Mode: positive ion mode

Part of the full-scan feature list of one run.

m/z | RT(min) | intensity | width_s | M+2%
215.127 | 17.76 | 1.7e1 | 6 | -
391.287 | 17.76 | 1.2e1 | 6 | -
608.614 | 17.77 | 5.4e1 | 6 | -
579.565 | 17.77 | 3.8e1 | 8 | -
541.537 | 17.77 | 2.0e1 | 4 | -
566.566 | 17.78 | 4.8e1 | 4 | -
577.538 | 17.78 | 4.0e1 | 8 | -
551.528 | 17.78 | 3.4e1 | 3 | -
571.475 | 17.78 | 1.7e1 | 6 | -
568.578 | 17.79 | 3.6e1 | 4 | -
624.647 | 17.79 | 3.5e1 | 3 | -
247.873 | 17.81 | 2.2e1 | 4 | -
445.807 | 17.82 | 5.0e1 | 5 | -
410.801 | 17.82 | 4.4e1 | 3 | -
103.508 | 17.82 | 3.3e1 | 2 | -
328.888 | 17.82 | 2.9e1 | 2 | -
100.116 | 17.82 | 2.6e1 | 4 | -
680.581 | 17.82 | 1.4e1 | 4 | -
370.829 | 17.83 | 4.6e1 | 3 | -
403.815 | 17.83 | 3.4e1 | 4 | -
259.895 | 17.85 | 4.3e1 | 8 | -
487.737 | 17.85 | 2.3e1 | 5 | -
163.995 | 17.87 | 2.0e1 | 5 | -
426.755 | 17.87 | 1.9e1 | 4 | -
139.468 | 17.87 | 1.6e1 | 5 | -
353.839 | 17.88 | 4.5e1 | 3 | -
425.761 | 17.88 | 3.8e1 | 5 | -
459.735 | 17.88 | 1.5e1 | 6 | -
370.837 | 17.89 | 3.7e1 | 4 | -
396.748 | 17.89 | 3.5e1 | 4 | -
117.936 | 17.89 | 2.0e1 | 3 | -
201.977 | 17.89 | 4.5e1 | 2 | -
133.932 | 17.89 | 2.5e1 | 3 | -
180.991 | 17.89 | 1.4e1 | 5 | -
270.893 | 17.90 | 4.5e1 | 8 | -
174.954 | 17.90 | 2.5e1 | 5 | -
141.000 | 17.90 | 2.1e1 | 7 | -
479.723 | 17.90 | 2.1e1 | 3 | -
109.021 | 17.91 | 2.0e1 | 4 | -
112.960 | 17.92 | 5.8e1 | 5 | -
156.969 | 17.92 | 5.5e1 | 13 | -
143.961 | 17.92 | 4.6e1 | 3 | -
140.964 | 17.92 | 3.1e1 | 6 | -
421.788 | 17.92 | 2.6e1 | 7 | -
494.819 | 17.94 | 4.0e1 | 10 | -
299.904 | 17.94 | 3.7e1 | 6 | -
158.002 | 17.94 | 2.9e1 | 6 | -
112.515 | 17.94 | 7.1e0 | 4 | -
275.892 | 17.94 | 6.1e1 | 11 | -
406.789 | 17.94 | 2.0e1 | 3 | -
163.991 | 17.94 | 1.9e1 | 4 | -
160.971 | 17.94 | 1.4e1 | 4 | -
125.468 | 17.94 | 9.1e0 | 6 | -
313.911 | 17.94 | 8.1e0 | 7 | -
304.895 | 17.95 | 5.4e1 | 9 | -
110.521 | 17.95 | 3.6e1 | 12 | -
144.984 | 17.95 | 3.6e1 | 11 | -
140.997 | 17.95 | 1.7e1 | 5 | -
117.938 | 17.96 | 3.4e1 | 10 | -
127.457 | 17.96 | 1.6e1 | 8 | -
206.433 | 17.96 | 7.3e0 | 5 | -
169.978 | 17.97 | 5.0e1 | 9 | -
263.874 | 17.97 | 3.8e1 | 4 | -
145.930 | 17.97 | 3.8e1 | 4 | -
176.973 | 17.97 | 2.5e1 | 4 | -
155.979 | 17.97 | 2.5e1 | 6 | -
300.905 | 17.98 | 2.9e1 | 4 | -
453.777 | 17.99 | 6.1e1 | 4 | -
152.992 | 17.99 | 1.7e1 | 7 | -
137.959 | 17.99 | 1.1e1 | 6 | -
365.800 | 17.99 | 1.0e1 | 5 | -
173.002 | 17.99 | 8.1e0 | 2 | -
597.646 | 18.00 | 2.5e1 | 4 | -
158.009 | 18.00 | 1.7e1 | 4 | -
230.891 | 18.00 | 1.6e1 | 11 | -
435.723 | 18.00 | 1.5e1 | 8 | -
176.971 | 18.00 | 1.8e1 | 4 | -
425.786 | 18.00 | 1.8e1 | 3 | -
152.997 | 18.01 | 2.1e1 | 4 | -
185.919 | 18.01 | 1.8e1 | 6 | -
109.022 | 18.01 | 1.7e1 | 4 | -
521.691 | 18.01 | 7.1e0 | 4 | -
451.784 | 18.02 | 1.6e1 | 4 | -
286.884 | 18.02 | 8.1e0 | 5 | -
134.476 | 18.02 | 6.1e0 | 3 | -
453.783 | 18.03 | 5.0e1 | 9 | -
156.974 | 18.03 | 3.9e1 | 5 | -
263.870 | 18.04 | 3.6e1 | 3 | -
480.716 | 18.04 | 3.1e1 | 5 | -
525.717 | 18.04 | 2.1e1 | 3 | -
131.925 | 18.04 | 7.1e0 | 3 | -
259.889 | 18.05 | 5.2e1 | 6 | -
136.460 | 18.05 | 1.6e1 | 6 | -
334.798 | 18.05 | 1.2e1 | 5 | -
138.992 | 18.05 | 1.8e1 | 4 | -
288.900 | 18.05 | 1.8e1 | 2 | -
127.969 | 18.05 | 1.7e1 | 6 | -
185.971 | 18.05 | 8.1e0 | 4 | -
218.868 | 18.06 | 1.6e1 | 6 | -
185.915 | 18.06 | 1.6e1 | 3 | -
124.959 | 18.06 | 1.0e1 | 6 | -
137.985 | 18.07 | 1.5e1 | 7 | -
334.877 | 18.07 | 1.1e1 | 6 | -
186.420 | 18.07 | 7.1e0 | 3 | -
112.962 | 18.08 | 4.5e1 | 10 | -
247.868 | 18.08 | 1.7e1 | 4 | -
414.744 | 18.08 | 9.7e0 | 3 | -
143.963 | 18.09 | 4.4e1 | 8 | -
509.722 | 18.09 | 3.5e1 | 9 | -
507.729 | 18.09 | 1.1e1 | 3 | -
131.933 | 18.09 | 8.9e0 | 3 | -
109.024 | 18.09 | 8.1e0 | 5 | -
259.895 | 18.10 | 4.0e1 | 4 | -
256.893 | 18.10 | 2.9e1 | 9 | -
148.476 | 18.10 | 8.1e0 | 5 | -
115.968 | 18.10 | 3.7e1 | 12 | -
597.640 | 18.11 | 1.7e1 | 4 | -
144.982 | 18.11 | 1.4e1 | 4 | -
176.974 | 18.11 | 1.3e1 | 3 | -
241.887 | 18.12 | 2.9e1 | 8 | -
112.018 | 18.12 | 2.4e1 | 5 | -
318.795 | 18.13 | 3.6e1 | 8 | -
238.373 | 18.13 | 1.3e1 | 3 | -
330.798 | 18.13 | 1.2e1 | 5 | -
480.715 | 18.14 | 2.6e1 | 5 | -
235.874 | 18.15 | 1.0e1 | 5 | -
152.985 | 18.16 | 8.1e0 | 3 | -
137.970 | 18.16 | 7.5e0 | 3 | -
275.893 | 18.16 | 2.6e1 | 4 | -
101.964 | 18.16 | 8.1e0 | 3 | -
304.894 | 18.17 | 3.9e1 | 7 | -
100.508 | 18.17 | 1.9e1 | 15 | -
291.861 | 18.17 | 1.5e1 | 4 | -
157.997 | 18.18 | 1.2e1 | 5 | -
242.898 | 18.18 | 1.1e1 | 2 | -
141.003 | 18.18 | 1.0e1 | 3 | -
263.870 | 18.19 | 4.2e1 | 8 | -
103.954 | 18.19 | 9.1e0 | 3 | -
183.992 | 18.19 | 8.1e0 | 6 | -
138.984 | 18.19 | 6.4e0 | 4 | -
303.888 | 18.20 | 3.4e1 | 6 | -
124.958 | 18.20 | 9.1e0 | 3 | -
108.962 | 18.20 | 9.1e0 | 17 | -
127.456 | 18.21 | 6.3e0 | 6 | -
409.773 | 18.21 | 1.2e1 | 7 | -
598.647 | 18.22 | 7.1e0 | 2 | -
263.864 | 18.24 | 3.4e1 | 3 | -
241.883 | 18.24 | 2.1e1 | 3 | -
156.969 | 18.25 | 2.4e1 | 5 | -
131.929 | 18.25 | 1.2e1 | 5 | -
300.892 | 18.25 | 1.0e1 | 4 | -
111.024 | 18.26 | 2.4e1 | 5 | -
171.995 | 18.26 | 1.9e1 | 5 | -
140.996 | 18.26 | 1.3e1 | 7 | -
147.964 | 18.26 | 9.1e0 | 3 | -
453.779 | 18.27 | 2.1e1 | 2 | -
217.862 | 18.27 | 9.8e0 | 5 | -
139.965 | 18.27 | 5.0e1 | 17 | -
154.986 | 18.27 | 4.7e1 | 4 | -
149.954 | 18.28 | 1.6e1 | 8 | -
262.861 | 18.28 | 1.2e1 | 4 | -
160.970 | 18.28 | 7.1e0 | 5 | -
112.960 | 18.29 | 2.5e1 | 11 | -
242.884 | 18.29 | 1.4e1 | 3 | -
158.011 | 18.29 | 9.1e0 | 6 | -
125.971 | 18.30 | 1.3e1 | 3 | -
285.887 | 18.30 | 1.2e1 | 4 | -
247.868 | 18.30 | 8.9e0 | 5 | -
111.969 | 18.32 | 4.0e1 | 4 | -
303.876 | 18.32 | 1.5e1 | 4 | -
112.014 | 18.32 | 7.2e0 | 4 | -
142.963 | 18.33 | 5.1e1 | 5 | -
118.944 | 18.34 | 1.6e1 | 6 | -
163.954 | 18.34 | 7.1e0 | 5 | -
187.966 | 18.34 | 6.8e0 | 5 | -
107.957 | 18.35 | 7.1e0 | 4 | -
158.008 | 18.36 | 1.3e1 | 6 | -
275.898 | 18.37 | 1.7e1 | 4 | -
159.967 | 18.39 | 4.2e1 | 8 | -
408.789 | 18.39 | 2.9e1 | 13 | -
142.963 | 18.40 | 4.8e1 | 19 | -
100.510 | 18.40 | 9.1e0 | 6 | -
117.936 | 18.41 | 2.4e1 | 7 | -
420.790 | 18.41 | 7.1e0 | 6 | -
100.934 | 18.42 | 1.1e1 | 3 | -
108.960 | 18.43 | 1.0e1 | 6 | -
129.959 | 18.43 | 1.0e1 | 3 | -
193.926 | 18.43 | 1.8e1 | 5 | -
145.930 | 18.44 | 4.0e1 | 3 | -
118.947 | 18.44 | 2.9e1 | 7 | -
256.890 | 18.44 | 1.0e1 | 5 | -
244.867 | 18.45 | 9.1e0 | 4 | -
143.960 | 18.46 | 4.4e1 | 12 | -
263.867 | 18.47 | 2.6e1 | 7 | -
111.974 | 18.49 | 2.0e1 | 5 | -
112.957 | 18.49 | 1.2e1 | 3 | -
111.967 | 18.50 | 1.8e1 | 6 | -
184.980 | 18.50 | 1.3e1 | 5 | -
158.003 | 18.51 | 1.0e1 | 7 | -
137.959 | 18.51 | 9.1e0 | 3 | -
